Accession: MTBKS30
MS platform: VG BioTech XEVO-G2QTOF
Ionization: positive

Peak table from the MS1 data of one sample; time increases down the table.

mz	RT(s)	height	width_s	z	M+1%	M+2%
153.128	382	2.0e2	5	-	-	-
573.239	382	1.5e2	4	-	-	-
623.207	382	1.2e2	6	-	-	-
648.213	383	2.2e2	12	-	-	-
184.981	383	1.4e2	5	-	-	-
1082.883	383	1.1e2	5	-	-	-
459.320	384	3.9e2	5	-	-	-
707.381	384	2.8e2	2	-	-	-
501.264	384	2.5e2	5	-	-	-
130.965	384	2.4e2	18	-	-	-
527.180	384	2.2e2	7	-	-	-
545.299	384	1.3e2	6	-	-	-
589.219	384	1.1e2	4	-	-	-
139.987	385	1.6e2	10	-	-	-
549.217	385	1.1e2	4	-	-	-
499.232	385	4.4e2	3	-	-	-
528.287	385	3.9e2	4	-	-	-
481.221	385	3.6e2	5	-	-	-
521.206	385	2.2e2	6	-	-	-
690.314	385	2.2e2	3	-	-	-
467.239	385	2.0e2	4	-	-	-
102.033	385	1.7e2	4	-	-	-
483.194	385	1.6e2	5	-	-	-
530.212	385	1.5e2	2	-	-	-
1082.744	385	1.5e2	7	-	-	-
656.276	385	1.2e2	9	-	-	-
529.203	385	2.5e2	3	-	-	-
447.219	385	1.8e2	4	-	-	-
185.157	385	1.6e2	9	-	-	-
595.231	385	1.4e2	7	-	-	-
528.307	386	4.7e2	2	-	-	-
307.170	386	3.9e2	2	-	-	-
529.306	386	3.3e2	3	-	-	-
595.247	386	2.9e2	4	-	-	-
125.059	386	2.4e2	4	-	-	-
311.109	386	2.1e2	2	-	-	-
616.280	386	1.6e2	3	-	-	-
522.208	386	1.4e2	3	-	-	-
190.959	386	1.2e2	7	-	-	-
470.196	386	2.5e2	3	-	-	-
